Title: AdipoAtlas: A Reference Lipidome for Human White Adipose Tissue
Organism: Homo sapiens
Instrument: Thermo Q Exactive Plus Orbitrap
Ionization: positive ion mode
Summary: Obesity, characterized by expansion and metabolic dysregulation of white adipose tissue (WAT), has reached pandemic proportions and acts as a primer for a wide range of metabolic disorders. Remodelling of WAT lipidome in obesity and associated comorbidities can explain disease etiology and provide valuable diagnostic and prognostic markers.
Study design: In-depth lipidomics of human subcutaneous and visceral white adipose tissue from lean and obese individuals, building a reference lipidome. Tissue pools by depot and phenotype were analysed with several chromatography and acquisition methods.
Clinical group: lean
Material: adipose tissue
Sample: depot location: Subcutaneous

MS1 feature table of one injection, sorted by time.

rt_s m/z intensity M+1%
1233 141.000 5.4e6 -
1233 837.682 1.6e6 55
1233 339.289 8.9e5 -
1235 214.084 1.6e6 -
1236 815.700 5.1e6 53
1236 313.273 5.3e5 22
1237 102.128 7.3e5 -
1237 146.980 3.1e6 7
1239 671.558 3.3e6 42
1239 666.603 2.8e6 42
1239 670.589 1.3e6 43
1239 631.566 8.3e5 -
1239 817.706 7.9e5 -
1239 603.532 7.7e5 53
1240 687.532 6.3e5 44
1243 141.000 5.6e6 -
1245 605.550 4.8e6 38
1245 102.092 3.5e6 -
1245 619.527 3.4e6 41
1245 579.534 2.4e6 32
1245 661.516 2.2e6 51
1245 614.572 2.1e6 42
1245 827.699 1.6e6 56
1245 341.305 1.0e6 31
1245 668.619 8.1e5 50
1245 177.055 2.8e6 -
1245 186.044 1.1e6 -
1245 635.501 6.4e5 -
1245 580.603 5.3e5 50
1247 214.095 1.6e6 -
1247 160.023 7.3e5 -
1247 158.964 5.6e5 -
1248 644.574 8.6e5 48
1248 166.011 6.2e5 -
1248 1251.154 6.0e5 104
1248 790.688 2.1e6 29
1252 145.017 8.3e5 -
1253 141.000 5.9e6 -
1253 789.684 4.1e6 -
1253 811.667 1.4e6 49
1253 184.073 8.8e5 -
1254 823.666 6.1e6 47
1254 670.610 4.7e6 43
1254 648.629 3.3e6 49
1254 177.055 2.9e6 -
1254 630.618 1.1e6 48
1254 164.013 1.1e6 8
1254 686.584 7.0e5 42
1254 892.657 6.8e5 -
1254 820.663 6.4e5 58
1256 199.189 2.0e6 -
1257 214.085 1.7e6 -
1258 146.980 3.2e6 -
1259 160.023 8.9e5 -
1259 214.085 1.7e6 -
1260 891.653 1.4e6 -
1260 540.293 7.6e5 24
1260 223.096 1.5e6 -
1261 141.000 5.3e6 -
1261 878.699 7.8e5 -
1262 177.055 3.2e6 -
1262 214.095 1.3e6 -
1262 214.084 1.8e6 -
1263 103.956 1.2e6 -
1264 146.980 3.4e6 -
1265 223.096 1.4e6 -
1266 708.613 7.9e5 -
1267 687.553 1.7e6 45
1267 713.569 5.9e5 48
1267 646.649 5.4e5 49
1267 682.598 2.4e6 44
1267 703.527 6.2e5 45
1267 604.603 5.4e5 -
1268 644.595 2.9e6 43
1268 623.617 7.6e5 23
1269 622.613 1.8e6 -
1270 125.986 1.3e6 -
1273 223.096 1.5e6 -
1273 214.095 1.2e6 11
1274 216.923 7.0e5 -
1274 214.095 1.5e6 9
1275 146.980 3.2e6 -
1276 101.079 7.1e5 -
1277 214.084 1.9e6 -
1277 141.000 5.3e6 -
1277 159.030 1.2e6 -
1277 145.017 9.1e5 -
1277 105.954 5.5e5 -
1278 620.634 4.2e6 43
1278 642.616 2.1e6 53
1278 841.715 1.0e6 50
1278 184.073 6.5e5 -
1281 834.679 1.5e6 51
1281 803.699 7.6e5 52
1282 121.123 1.2e6 -
1282 812.697 5.4e5 47
1283 146.980 3.0e6 -
1284 905.669 3.0e6 55
1284 223.096 1.4e6 -
1284 853.655 1.1e6 54
1284 184.073 1.0e6 -
1284 125.986 1.2e6 -
1284 803.701 6.6e5 -
1284 973.656 5.6e5 60
1285 214.095 1.3e6 -
1285 838.183 1.1e6 -
1286 214.084 1.6e6 -
1286 121.123 1.1e6 -
1286 141.000 5.5e6 -
1287 199.189 1.9e6 -
1288 146.980 3.0e6 -
1288 103.956 1.1e6 -
1289 214.095 1.5e6 -
1289 223.096 1.4e6 -
1289 160.023 8.7e5 -
1291 145.017 8.2e5 -
1292 141.000 5.2e6 -
1293 214.084 1.9e6 -
1295 146.980 3.2e6 -
1296 658.611 1.1e6 45
1296 636.629 7.7e5 45
1297 160.023 8.1e5 -
1298 214.095 1.6e6 -
1299 141.000 5.2e6 -
1300 159.030 1.2e6 -
1301 146.980 3.1e6 -
1302 121.123 1.3e6 -
1302 673.574 1.2e6 -
1303 647.558 9.7e5 40
1303 668.618 6.5e5 -
1303 674.576 5.6e5 26
1304 125.986 1.2e6 -
1304 636.656 7.9e5 -
1305 656.631 4.2e6 44
1305 672.605 6.2e5 46
1306 177.055 3.2e6 -
1306 103.956 1.0e6 -
1307 215.089 2.0e6 -
1309 141.000 5.6e6 -
1309 214.095 1.6e6 -
1310 741.600 6.3e5 -
1310 895.736 5.9e5 -
1310 146.980 3.2e6 -
1310 736.644 5.3e5 -
1312 214.084 2.0e6 -
1313 817.714 9.9e5 67
1313 171.149 8.0e5 -
1314 102.092 3.7e6 7
1314 164.013 1.1e6 -
1314 829.715 7.7e5 -
1314 145.017 8.6e5 -
1316 141.000 6.1e6 -
1316 214.085 1.8e6 -
1319 177.055 3.0e6 -
1320 214.095 1.6e6 -
1320 146.980 3.0e6 -
1321 827.688 1.2e6 48
1321 651.648 8.1e5 25
1321 632.634 6.2e5 -
1322 672.626 3.3e6 47
1322 403.357 1.8e6 28
1322 688.600 5.8e5 38
1323 650.644 1.7e6 -
1324 160.023 1.1e6 -
1324 141.000 5.6e6 -
1325 164.921 5.4e5 -
1326 721.577 1.4e6 46
1326 699.595 1.3e6 49
1327 220.935 7.7e5 -
1329 141.000 5.5e6 -
1330 214.084 2.2e6 -
1332 199.189 1.8e6 -
1332 141.000 5.3e6 -
1332 103.956 1.0e6 -
1334 288.922 1.1e6 -
1335 223.096 1.8e6 -
1336 214.085 2.2e6 -
1336 216.923 9.9e5 -
1337 141.000 6.1e6 -
1337 125.986 9.8e5 -
1338 898.755 6.4e5 -
1338 871.736 6.8e5 52
1339 897.751 1.1e6 -
1339 976.778 7.5e5 69
1339 196.170 6.4e5 -
1342 118.065 2.0e6 -
1342 214.095 1.8e6 -
1342 215.095 5.9e5 -
1343 141.000 5.8e6 -
1344 646.649 1.6e6 -
1345 664.660 4.7e6 46
1345 702.616 8.7e5 53
1345 738.660 1.4e6 61
1345 743.615 1.1e6 49
1345 647.653 7.5e5 23
1345 712.645 5.4e5 -
1346 114.092 1.9e6 -
1347 765.679 9.4e5 31
1347 717.600 5.4e5 35
1348 769.631 1.7e6 -
1348 159.030 1.4e6 -
1348 158.154 1.0e6 -
1349 215.089 2.0e6 -
1351 795.647 1.8e6 51
1351 764.676 1.6e6 -
1351 790.691 1.4e6 66
1351 770.634 9.4e5 -
1351 785.605 7.6e5 -
1351 214.084 2.1e6 -
1351 811.621 5.2e5 66
1352 141.000 5.8e6 -
1354 146.980 2.5e6 -
1354 216.923 9.9e5 -
1355 141.000 6.0e6 -
1356 827.688 1.5e6 66
1356 121.123 1.5e6 -
1357 816.706 1.2e6 60
1357 805.706 5.9e6 58
1357 403.357 1.6e6 28
1357 821.662 1.4e6 54
1359 141.000 5.7e6 -
1359 214.095 1.7e6 -
1360 837.636 5.3e5 69
1362 141.000 5.9e6 -
1362 847.678 7.5e5 -
1363 171.138 6.5e5 -
1364 214.085 2.1e6 -
1364 223.096 1.9e6 -
1365 214.095 1.8e6 -
1366 362.926 9.1e5 -
1367 121.123 1.6e6 -
1367 842.723 6.6e5 64
1368 141.000 5.6e6 -
1368 214.085 2.0e6 -
1369 591.496 9.2e5 -
1369 899.767 6.5e5 64
1369 146.980 2.4e6 -
1370 177.055 3.6e6 -
1371 125.986 9.7e5 -
1371 141.000 5.7e6 -
1371 214.085 2.0e6 -
1373 141.000 5.6e6 -
1373 252.045 6.9e5 -
1374 121.123 1.6e6 -
1374 672.596 6.9e5 56
1374 868.738 5.5e5 -
1375 226.951 4.4e6 -
1375 177.055 3.4e6 -
1375 216.923 1.1e6 -
1375 158.154 1.0e6 14
1375 430.914 8.5e5 -
1376 158.964 1.1e6 -
1376 677.551 7.7e5 -
1376 873.694 5.8e5 68
1377 223.096 1.8e6 -
1377 215.087 9.9e5 -
1378 102.092 2.9e6 -
1378 141.000 6.2e6 -
1378 236.071 2.6e6 13
1380 164.013 8.4e5 -
1381 214.085 1.6e6 -
1382 102.128 7.1e5 -
1382 771.647 3.2e6 57
1382 787.621 8.7e5 47
1383 177.055 3.6e6 -
1383 813.636 1.3e6 66
1383 145.017 6.9e5 -
1384 766.691 5.5e6 56
1384 797.662 5.0e6 -
1384 740.676 1.5e6 58
1384 745.631 8.4e5 48
1384 794.713 1.1e6 -
1385 215.089 1.8e6 -
1386 214.095 1.7e6 -
1386 799.669 7.2e5 -
1387 214.081 5.4e5 -
1388 839.652 1.8e6 60
1389 849.694 3.9e6 57
1389 102.092 3.1e6 -
1389 798.666 2.4e6 -
1391 149.023 3.3e6 -
1391 160.023 1.0e6 -
1394 804.780 6.2e5 66
1394 865.668 1.3e6 56
1394 877.716 5.7e5 -
1395 177.055 3.4e6 14
1395 214.084 2.3e6 -
1396 214.095 1.6e6 -
1396 102.128 7.1e5 -
1396 142.004 5.2e5 -
1397 212.074 2.7e6 -
1397 871.757 2.5e6 -
1399 870.754 4.6e6 -
1399 896.770 3.5e6 66
1399 875.709 3.3e6 59
1399 901.725 2.7e6 61
1399 891.683 1.1e6 68
1399 872.760 9.1e5 -
1399 857.699 8.9e5 61
1399 806.723 8.9e5 -
1399 894.754 7.5e5 74
1399 918.703 7.3e5 31
1399 899.709 6.7e5 -
1400 118.065 1.8e6 -
1401 917.699 7.0e5 -
1402 214.085 1.8e6 -
1402 214.095 1.4e6 -
1403 832.738 6.9e5 51
1403 811.678 5.3e5 64
1404 837.694 6.1e5 52
1405 920.769 8.7e5 61
1405 925.725 8.1e5 50
1408 214.095 1.5e6 -
1410 705.582 9.1e5 47
1410 858.754 5.3e5 60
1410 177.055 3.4e6 -
1411 701.630 8.8e5 -
1411 125.986 7.8e5 -
1412 223.096 1.9e6 -
1413 700.627 1.8e6 -
1413 217.089 1.6e6 5
1414 827.700 1.5e6 -
1414 842.671 8.9e5 -
1414 927.741 8.7e5 -
1415 160.023 9.7e5 -
1415 401.341 6.3e5 34
1416 799.678 3.3e6 -
1416 922.785 2.6e6 67
1416 214.084 2.1e6 -
1416 853.716 1.7e6 -
1416 841.668 1.4e6 -
1416 419.352 9.2e5 33
1416 948.801 7.2e5 -
1416 801.684 6.0e5 28
1416 928.744 6.0e5 -
1416 815.652 5.7e5 63
1418 769.710 1.9e6 -
1418 867.683 1.8e6 -
1418 800.681 1.7e6 -
1418 849.762 1.5e6 -
1418 797.732 6.1e5 -
1420 121.123 2.0e6 -
1420 768.707 3.7e6 -
1420 102.092 3.5e6 -
1420 868.687 1.1e6 30
1420 773.662 5.3e5 72
1422 214.085 2.3e6 -
1422 149.023 2.9e6 -
1422 214.084 2.2e6 -
1424 903.740 5.5e6 65
1424 919.715 1.1e6 67
1424 523.472 6.6e5 -
1426 177.055 3.2e6 -
1426 214.095 1.9e6 -
1427 102.128 6.9e5 -
1427 893.699 1.9e6 64
1427 879.731 1.7e6 -
1428 948.801 7.9e5 68
1429 149.023 2.9e6 -
1429 102.128 6.7e5 -
1431 177.055 3.5e6 -
1431 922.785 2.4e6 59
1431 834.754 2.7e6 57
1431 808.738 1.5e6 -
1431 927.740 1.4e6 60
1431 840.713 7.1e5 -
1433 121.123 2.0e6 -
1433 159.011 3.2e6 -
1434 861.773 1.7e6 32
1434 839.709 1.3e6 -
1434 809.742 8.8e5 26
1434 887.789 8.3e5 25
1434 146.980 1.8e6 5
1434 159.030 1.3e6 -
1434 891.741 7.1e5 64
1434 813.694 6.9e5 51
1435 860.770 2.8e6 -
1435 865.725 1.5e6 62
1435 886.785 1.1e6 -
1436 141.000 5.8e6 -
1436 214.084 2.6e6 -
1436 158.964 1.0e6 -
1437 223.096 1.8e6 -
1438 141.000 6.2e6 -
1438 236.071 2.3e6 12
1438 955.772 6.8e5 92
1439 929.756 2.8e6 56
1439 950.817 1.3e6 53
1439 945.730 8.3e5 65
1439 118.065 1.9e6 -
1440 159.030 1.3e6 -
1442 924.801 4.5e6 63
1442 121.123 1.8e6 -
1443 214.085 2.3e6 -
1444 869.699 1.6e6 51
1444 232.120 1.2e6 -
1446 215.089 2.2e6 -
1446 100.088 1.7e6 -
1446 160.023 8.7e5 -
1447 121.123 1.7e6 -
